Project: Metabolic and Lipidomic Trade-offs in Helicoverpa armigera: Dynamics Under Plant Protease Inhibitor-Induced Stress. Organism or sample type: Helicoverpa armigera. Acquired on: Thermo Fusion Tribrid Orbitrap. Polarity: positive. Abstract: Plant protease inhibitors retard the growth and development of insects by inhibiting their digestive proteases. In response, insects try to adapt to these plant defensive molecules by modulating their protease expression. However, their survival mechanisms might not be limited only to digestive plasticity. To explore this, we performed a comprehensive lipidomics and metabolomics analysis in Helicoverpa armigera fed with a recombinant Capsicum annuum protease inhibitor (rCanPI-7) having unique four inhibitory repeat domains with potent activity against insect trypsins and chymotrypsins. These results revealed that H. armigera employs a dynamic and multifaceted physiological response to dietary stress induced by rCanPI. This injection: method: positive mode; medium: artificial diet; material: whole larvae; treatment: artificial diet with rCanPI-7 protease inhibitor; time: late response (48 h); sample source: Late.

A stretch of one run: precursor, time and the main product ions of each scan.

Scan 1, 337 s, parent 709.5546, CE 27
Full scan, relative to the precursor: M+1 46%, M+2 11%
- +++ [over 33%]: 379.279, 353.264

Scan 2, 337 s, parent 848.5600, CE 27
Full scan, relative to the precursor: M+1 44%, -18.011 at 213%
- +++ [over 33%]: 184.072
- + [up to 8%]: 148.844, 148.832, 124.999, 89.059, 86.096

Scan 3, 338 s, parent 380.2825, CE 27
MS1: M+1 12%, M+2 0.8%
- +++ [over 33%]: 380.283
- + [up to 8%]: 282.278, 195.121, 177.188, 133.085, 112.016, 100.075, 89.059, 87.054

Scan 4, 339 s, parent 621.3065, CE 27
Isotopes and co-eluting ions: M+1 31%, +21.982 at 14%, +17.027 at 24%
- +++ [over 33%]: 621.306
- + [up to 8%]: 565.246, 515.277, 433.152, 407.013, 280.030, 198.788, 161.118, 146.190, 133.085, 103.929, 89.059, 75.879

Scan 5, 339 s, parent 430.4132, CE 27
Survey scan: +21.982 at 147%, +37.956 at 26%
- +++ [over 33%]: 430.413
- ++ [8 to 33%]: 257.236, 256.234, 255.230, 202.206, 201.203, 200.199, 158.963
- + [up to 8%]: 370.329, 311.292, 250.908, 226.950, 148.858, 148.847, 148.835, 148.825, 90.976, 85.028

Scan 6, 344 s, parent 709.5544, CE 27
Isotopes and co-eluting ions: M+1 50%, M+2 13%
- +++ [over 33%]: 379.279, 353.264
- + [up to 8%]: 184.072

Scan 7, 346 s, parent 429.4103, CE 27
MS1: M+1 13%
- +++ [over 33%]: 429.410, 256.233
- ++ [8 to 33%]: 255.230, 201.203, 200.200
- + [up to 8%]: 370.301, 338.339, 219.213, 204.112, 102.091, 88.075, 86.031, 85.028

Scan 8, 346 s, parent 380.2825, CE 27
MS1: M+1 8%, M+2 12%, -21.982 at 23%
- +++ [over 33%]: 380.283
- ++ [8 to 33%]: 195.121, 89.059
- + [up to 8%]: 373.684, 257.918, 166.991, 133.085, 119.891, 100.075, 81.070, 79.090, 78.931

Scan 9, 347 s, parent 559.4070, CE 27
- +++ [over 33%]: 499.312
- ++ [8 to 33%]: 481.302, 477.331
- + [up to 8%]: 459.321, 144.015, 104.992

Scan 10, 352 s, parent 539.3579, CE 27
- +++ [over 33%]: 479.337
- ++ [8 to 33%]: 478.334, 461.327, 184.072
- + [up to 8%]: 477.331, 460.322, 459.323, 449.327, 185.076, 104.106

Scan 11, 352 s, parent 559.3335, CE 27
- +++ [over 33%]: 499.312
- ++ [8 to 33%]: 481.302, 477.330, 104.992
- + [up to 8%]: 559.332, 459.320, 148.864, 148.854, 148.845, 148.835

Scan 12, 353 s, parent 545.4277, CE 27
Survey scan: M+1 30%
- +++ [over 33%]: 134.104, 133.100
- ++ [8 to 33%]: 486.267, 213.148, 171.100, 153.090, 146.981
- + [up to 8%]: 486.231, 406.787, 375.405, 374.672, 340.291, 186.912, 154.094, 147.079, 123.116, 111.080, 95.085

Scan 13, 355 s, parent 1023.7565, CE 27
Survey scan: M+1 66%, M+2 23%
- +++ [over 33%]: 523.372, 463.351

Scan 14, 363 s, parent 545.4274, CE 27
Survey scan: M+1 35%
- +++ [over 33%]: 134.104, 133.100
- ++ [8 to 33%]: 153.090
- + [up to 8%]: 486.264, 446.042, 232.160, 231.157, 214.150, 213.147, 172.104, 171.100, 154.093, 149.095, 147.079, 146.981, 127.074, 91.054, 85.064

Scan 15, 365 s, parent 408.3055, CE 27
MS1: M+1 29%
- +++ [over 33%]: 250.176, 81.018
- ++ [8 to 33%]: 266.171, 248.160, 221.173, 206.150, 195.121, 192.135, 178.119, 164.104, 150.088, 136.072, 108.041, 94.026, 89.059
- + [up to 8%]: 391.366, 133.085, 122.057

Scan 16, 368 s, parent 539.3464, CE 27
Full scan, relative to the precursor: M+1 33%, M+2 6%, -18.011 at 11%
- +++ [over 33%]: 539.348, 479.340, 284.265, 184.072, 104.106
- ++ [8 to 33%]: 521.374, 478.334, 461.328, 283.262, 185.076, 105.110
- + [up to 8%]: 477.329, 449.330, 349.826, 279.229, 264.150, 101.914, 86.096

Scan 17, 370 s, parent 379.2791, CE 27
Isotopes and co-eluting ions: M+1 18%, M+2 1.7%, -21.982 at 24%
- +++ [over 33%]: 379.279
- + [up to 8%]: 364.014, 357.662, 278.129, 255.209, 227.177, 220.813, 200.887, 178.850, 123.116, 121.100, 121.065, 109.101, 106.912, 95.085, 89.059, 81.069

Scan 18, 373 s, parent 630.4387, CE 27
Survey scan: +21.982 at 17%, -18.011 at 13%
- +++ [over 33%]: 630.438
- ++ [8 to 33%]: 335.217
- + [up to 8%]: 520.355, 505.001, 406.962, 406.906, 406.871, 336.220, 333.201, 318.210, 317.206, 187.952, 145.831, 133.085, 129.102, 120.992, 116.016, 89.059

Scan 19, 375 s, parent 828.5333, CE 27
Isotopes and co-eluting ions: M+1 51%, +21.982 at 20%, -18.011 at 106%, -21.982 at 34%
- +++ [over 33%]: 184.072
- + [up to 8%]: 769.458, 645.467, 532.131, 499.179, 397.825, 352.948, 350.379, 349.760, 233.849, 148.858, 148.849, 148.838, 148.828, 148.819, 101.943, 86.096

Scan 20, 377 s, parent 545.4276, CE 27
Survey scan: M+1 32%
- +++ [over 33%]: 134.104, 133.100
- ++ [8 to 33%]: 486.266, 447.662, 439.320, 385.811, 364.904, 203.837, 201.066, 153.091, 146.981, 86.900

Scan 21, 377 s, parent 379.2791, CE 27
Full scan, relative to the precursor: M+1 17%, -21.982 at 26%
- +++ [over 33%]: 379.279
- + [up to 8%]: 280.884, 225.114, 222.951, 163.110, 160.036, 109.932, 101.959, 83.085

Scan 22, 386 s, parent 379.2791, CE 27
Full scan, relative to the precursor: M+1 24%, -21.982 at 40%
- +++ [over 33%]: 379.279
- ++ [8 to 33%]: 158.093, 135.116, 126.004, 109.101, 95.085, 89.059, 81.070

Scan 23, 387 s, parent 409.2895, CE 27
- +++ [over 33%]: 409.290, 349.355
- ++ [8 to 33%]: 84.080
- + [up to 8%]: 378.371, 308.329, 251.179, 250.176, 243.209, 177.163, 175.147, 173.131, 149.131, 109.100, 107.085, 100.075, 95.085, 94.026, 81.018

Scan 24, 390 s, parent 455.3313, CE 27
- +++ [over 33%]: 455.331
- + [up to 8%]: 328.832, 173.131, 161.131, 159.115, 149.131, 147.116, 135.116, 133.100, 123.116, 121.100, 119.085, 109.100, 107.085, 95.085, 95.048, 93.069, 81.069

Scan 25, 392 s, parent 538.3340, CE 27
- +++ [over 33%]: 464.355
- ++ [8 to 33%]: 463.352
- + [up to 8%]: 478.334, 464.393, 283.262, 184.072, 104.106

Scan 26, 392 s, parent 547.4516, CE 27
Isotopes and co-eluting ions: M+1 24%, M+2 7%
- +++ [over 33%]: 541.560, 484.451, 313.943, 312.773, 289.903, 238.282, 221.017, 211.926, 160.072, 148.119, 147.116, 121.101, 109.101, 107.085, 98.984, 95.085, 94.912, 81.069

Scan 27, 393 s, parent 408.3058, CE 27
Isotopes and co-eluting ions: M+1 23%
- +++ [over 33%]: 250.176, 94.026, 81.018
- ++ [8 to 33%]: 362.327, 266.171, 221.173, 206.150, 195.121, 192.134, 178.119, 164.104, 150.088, 136.072, 133.085, 122.057, 108.041, 89.059
- + [up to 8%]: 123.064

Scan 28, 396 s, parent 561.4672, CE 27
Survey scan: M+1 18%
- +++ [over 33%]: 409.900, 406.944, 406.872, 288.920, 220.933, 135.065, 90.976
- ++ [8 to 33%]: 230.933, 91.095, 86.055

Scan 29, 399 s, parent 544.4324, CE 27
- +++ [over 33%]: 414.320, 133.100
- ++ [8 to 33%]: 526.371, 413.317, 337.290, 336.287, 153.090, 149.073, 137.059
- + [up to 8%]: 504.272, 213.146, 199.236, 171.100, 147.079, 127.074, 123.080, 111.080, 93.069

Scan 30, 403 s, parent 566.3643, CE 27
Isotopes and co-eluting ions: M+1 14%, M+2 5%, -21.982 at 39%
- +++ [over 33%]: 566.364
- ++ [8 to 33%]: 226.950
- + [up to 8%]: 548.357, 474.955, 464.708, 436.303, 256.990, 215.053, 204.992, 172.933, 164.840, 158.963, 103.052, 90.976

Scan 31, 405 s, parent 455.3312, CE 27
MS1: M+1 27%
- +++ [over 33%]: 455.331
- + [up to 8%]: 455.406, 455.391, 455.271, 455.256

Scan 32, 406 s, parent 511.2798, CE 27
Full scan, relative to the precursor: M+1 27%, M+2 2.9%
- +++ [over 33%]: 142.938
- + [up to 8%]: 133.085, 89.059

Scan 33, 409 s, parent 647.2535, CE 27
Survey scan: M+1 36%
- +++ [over 33%]: 459.320, 437.299, 232.906, 164.919
- ++ [8 to 33%]: 377.278, 184.072, 142.938
- + [up to 8%]: 520.348, 519.341, 505.266, 500.368, 406.865, 383.253, 369.241, 302.183, 281.166, 234.122, 166.059

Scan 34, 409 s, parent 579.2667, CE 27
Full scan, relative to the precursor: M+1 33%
- +++ [over 33%]: 164.919
- ++ [8 to 33%]: 184.072, 142.938
- + [up to 8%]: 511.346, 511.281, 459.319, 185.076

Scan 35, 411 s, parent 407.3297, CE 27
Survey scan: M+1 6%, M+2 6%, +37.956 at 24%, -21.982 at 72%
- +++ [over 33%]: 407.329, 361.324
- + [up to 8%]: 360.321, 360.132, 177.954, 141.846, 130.049, 129.065, 119.053, 110.877, 81.069

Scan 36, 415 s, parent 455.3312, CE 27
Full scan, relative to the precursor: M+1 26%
- +++ [over 33%]: 455.331
- + [up to 8%]: 455.406, 455.392, 455.272, 455.256

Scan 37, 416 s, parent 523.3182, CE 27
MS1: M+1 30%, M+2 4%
- +++ [over 33%]: 455.331
- ++ [8 to 33%]: 463.351, 184.072
- + [up to 8%]: 185.076

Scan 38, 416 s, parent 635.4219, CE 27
- +++ [over 33%]: 635.416
- ++ [8 to 33%]: 617.412, 226.950
- + [up to 8%]: 551.325, 535.333, 517.324, 499.680, 405.695, 357.200, 355.183, 352.419, 341.204, 339.188, 269.110, 217.079, 182.081, 158.963, 147.075

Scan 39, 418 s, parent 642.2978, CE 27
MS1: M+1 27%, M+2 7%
- +++ [over 33%]: 574.382, 515.307, 227.178, 189.163, 175.147, 173.131, 159.116, 147.116, 146.981, 145.100, 135.116, 133.100, 121.100, 119.085, 109.100, 95.085, 95.048, 81.069

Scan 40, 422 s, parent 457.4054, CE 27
- +++ [over 33%]: 256.233, 255.230, 229.234, 228.231
- ++ [8 to 33%]: 457.408, 401.221, 257.265, 256.259, 228.203, 227.199, 85.028
- + [up to 8%]: 398.331, 345.159, 247.244, 246.241, 102.091, 88.075

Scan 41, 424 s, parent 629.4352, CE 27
- +++ [over 33%]: 629.429, 277.214, 263.124, 179.142
- ++ [8 to 33%]: 611.467, 461.321, 351.251, 349.197, 335.256, 335.217, 317.206, 247.129, 148.847, 148.838, 133.085, 121.100, 95.085, 89.059

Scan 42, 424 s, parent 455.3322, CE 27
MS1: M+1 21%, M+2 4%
- +++ [over 33%]: 455.331
- + [up to 8%]: 455.406, 455.256

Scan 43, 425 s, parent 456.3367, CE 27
- +++ [over 33%]: 255.230, 228.231
- ++ [8 to 33%]: 456.338, 256.262, 227.199
- + [up to 8%]: 246.241, 85.028

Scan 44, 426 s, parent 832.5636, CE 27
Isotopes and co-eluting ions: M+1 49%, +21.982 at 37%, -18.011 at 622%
- +++ [over 33%]: 184.072
- + [up to 8%]: 185.076, 86.096

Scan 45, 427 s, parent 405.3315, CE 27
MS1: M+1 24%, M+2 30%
- +++ [over 33%]: 405.331
- + [up to 8%]: 387.321, 173.504

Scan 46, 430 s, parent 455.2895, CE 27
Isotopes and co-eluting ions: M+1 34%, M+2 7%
- +++ [over 33%]: 173.499

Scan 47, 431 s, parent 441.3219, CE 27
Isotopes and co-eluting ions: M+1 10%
- +++ [over 33%]: 441.323, 381.301
- ++ [8 to 33%]: 380.298, 379.295, 95.085, 81.069
- + [up to 8%]: 327.225, 302.220, 162.100, 149.131, 147.116, 137.132, 123.116, 121.100, 107.085, 90.976, 83.010, 82.073

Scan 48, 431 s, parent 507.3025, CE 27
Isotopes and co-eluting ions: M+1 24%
- +++ [over 33%]: 439.315, 379.294
- + [up to 8%]: 83.010

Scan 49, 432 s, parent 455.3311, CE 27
- +++ [over 33%]: 455.331
- + [up to 8%]: 173.500

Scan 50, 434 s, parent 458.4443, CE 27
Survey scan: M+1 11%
- +++ [over 33%]: 458.444
- ++ [8 to 33%]: 285.267, 284.264, 201.203, 200.200
- + [up to 8%]: 402.224, 283.261, 257.236, 256.233, 255.230, 230.237, 229.234, 228.230, 219.213, 218.210, 202.206, 102.091, 88.075

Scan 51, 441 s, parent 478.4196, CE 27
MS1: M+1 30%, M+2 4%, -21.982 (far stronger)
- +++ [over 33%]: 478.420, 200.200
- + [up to 8%]: 337.271, 228.231

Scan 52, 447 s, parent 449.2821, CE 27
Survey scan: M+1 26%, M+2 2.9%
- +++ [over 33%]: 381.295, 90.976
- + [up to 8%]: 329.240

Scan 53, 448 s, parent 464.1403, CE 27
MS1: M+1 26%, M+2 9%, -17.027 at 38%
- +++ [over 33%]: 361.023
- ++ [8 to 33%]: 431.084, 360.026, 359.026, 343.013, 167.054, 149.044, 91.057
- + [up to 8%]: 447.116, 344.992, 342.016, 341.014, 326.981, 225.041, 169.051, 168.054, 151.040, 148.850

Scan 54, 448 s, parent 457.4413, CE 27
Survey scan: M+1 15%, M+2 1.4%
- +++ [over 33%]: 457.441
- ++ [8 to 33%]: 284.265, 283.261, 201.203, 200.200
- + [up to 8%]: 401.221, 256.234, 255.230, 229.234, 228.231, 219.213, 218.210, 102.091, 88.075

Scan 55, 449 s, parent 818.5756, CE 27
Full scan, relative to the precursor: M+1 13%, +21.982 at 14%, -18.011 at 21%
- +++ [over 33%]: 184.072
- ++ [8 to 33%]: 635.460, 185.076
- + [up to 8%]: 186.076, 86.096

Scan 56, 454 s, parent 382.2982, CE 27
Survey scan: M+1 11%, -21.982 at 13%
- +++ [over 33%]: 382.298
- ++ [8 to 33%]: 116.070
- + [up to 8%]: 187.180, 171.078

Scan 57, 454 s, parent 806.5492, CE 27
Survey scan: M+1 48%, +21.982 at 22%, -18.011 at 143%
- +++ [over 33%]: 184.072
- + [up to 8%]: 623.498, 146.981, 86.096

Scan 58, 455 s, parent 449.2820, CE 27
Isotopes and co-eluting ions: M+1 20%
- +++ [over 33%]: 381.295, 90.976
- + [up to 8%]: 431.348, 403.355, 381.323, 329.241, 148.860, 148.850, 148.839, 148.829

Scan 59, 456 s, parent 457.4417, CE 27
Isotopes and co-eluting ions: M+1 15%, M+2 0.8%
- +++ [over 33%]: 457.441
- ++ [8 to 33%]: 284.264, 283.261, 201.203, 200.199
- + [up to 8%]: 401.221, 256.233, 255.230, 229.234, 228.231, 219.214, 218.210, 102.091, 88.075

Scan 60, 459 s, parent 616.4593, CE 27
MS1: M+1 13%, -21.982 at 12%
- +++ [over 33%]: 616.458
- + [up to 8%]: 598.450, 338.235, 337.233, 336.220, 335.217, 320.226, 319.222, 252.055, 212.027, 133.085, 100.071, 89.059

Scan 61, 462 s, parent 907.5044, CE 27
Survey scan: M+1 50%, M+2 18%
- +++ [over 33%]: 337.271
- + [up to 8%]: 263.235, 161.131, 121.100, 109.100, 95.085, 81.069

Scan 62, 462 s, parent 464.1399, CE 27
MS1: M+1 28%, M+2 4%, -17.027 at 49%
- +++ [over 33%]: 361.023
- ++ [8 to 33%]: 431.084, 360.026, 359.026, 343.013, 167.054, 149.044, 91.057
- + [up to 8%]: 344.992, 342.014, 341.015, 225.041, 169.051, 151.040

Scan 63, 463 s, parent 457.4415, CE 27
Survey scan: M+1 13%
- +++ [over 33%]: 457.441
- ++ [8 to 33%]: 284.264, 283.261, 201.203, 200.200
- + [up to 8%]: 256.233, 255.230, 229.234, 228.230, 219.213, 218.210, 130.036, 102.091, 88.075, 85.028

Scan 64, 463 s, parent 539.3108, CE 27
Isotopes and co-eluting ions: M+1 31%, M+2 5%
- +++ [over 33%]: 142.938
- + [up to 8%]: 173.503

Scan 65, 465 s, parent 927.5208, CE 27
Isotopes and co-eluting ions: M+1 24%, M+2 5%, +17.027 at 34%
- +++ [over 33%]: 339.277, 338.275, 337.271
- ++ [8 to 33%]: 95.085
- + [up to 8%]: 149.131, 147.116, 137.131, 133.100, 123.116, 121.100, 109.100, 107.085, 97.100, 96.088, 93.069, 83.085, 82.073, 81.069

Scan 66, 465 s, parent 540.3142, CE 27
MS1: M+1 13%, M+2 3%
- +++ [over 33%]: 142.938
- ++ [8 to 33%]: 340.319, 133.085
- + [up to 8%]: 327.199, 177.111, 143.937, 89.059

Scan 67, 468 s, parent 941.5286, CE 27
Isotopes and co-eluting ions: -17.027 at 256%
- +++ [over 33%]: 338.275, 337.271, 336.259, 335.256
- ++ [8 to 33%]: 148.847, 148.837, 109.100, 95.085, 81.069
- + [up to 8%]: 735.087, 454.920, 335.278, 299.957, 151.042, 148.874, 148.856, 148.829, 121.100

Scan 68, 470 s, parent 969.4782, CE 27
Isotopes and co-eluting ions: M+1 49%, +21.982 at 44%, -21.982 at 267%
- +++ [over 33%]: 633.212, 615.202, 337.271, 296.949, 278.938
- ++ [8 to 33%]: 969.471, 461.201, 406.480, 406.412, 198.973, 111.027
- + [up to 8%]: 664.729, 406.443, 187.961, 104.977

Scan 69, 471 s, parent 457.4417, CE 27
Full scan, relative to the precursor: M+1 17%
- +++ [over 33%]: 457.441
- ++ [8 to 33%]: 284.264, 283.261, 201.203, 200.199
- + [up to 8%]: 420.441, 407.076, 407.046, 325.676, 261.164, 256.233, 255.229, 229.234, 228.231, 218.210, 132.007, 88.075, 85.028

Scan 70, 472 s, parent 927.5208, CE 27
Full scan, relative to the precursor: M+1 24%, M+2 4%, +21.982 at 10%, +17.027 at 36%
- +++ [over 33%]: 339.277, 338.275, 337.271
- + [up to 8%]: 263.235, 161.131, 135.116, 133.100, 123.116, 121.100, 109.100, 107.085, 97.100, 96.088, 95.085, 93.069, 83.085, 81.069

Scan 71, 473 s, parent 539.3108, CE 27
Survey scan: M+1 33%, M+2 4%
- +++ [over 33%]: 142.938

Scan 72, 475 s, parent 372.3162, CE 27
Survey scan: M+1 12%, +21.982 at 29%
- +++ [over 33%]: 147.064, 130.057, 129.054, 111.044, 101.059
- ++ [8 to 33%]: 148.068, 112.047, 102.062
- + [up to 8%]: 263.234, 245.224, 148.850, 148.840, 123.116, 121.100, 97.101, 95.085, 83.048, 81.069

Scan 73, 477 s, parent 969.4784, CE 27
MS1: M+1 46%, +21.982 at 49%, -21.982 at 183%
- +++ [over 33%]: 633.213, 461.201, 337.271, 278.938
- ++ [8 to 33%]: 615.205, 553.248, 296.949, 198.973
- + [up to 8%]: 897.101, 541.781, 318.248, 222.996, 145.128, 127.947, 111.924

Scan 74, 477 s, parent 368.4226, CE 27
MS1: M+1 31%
- +++ [over 33%]: 368.422
- + [up to 8%]: 173.502
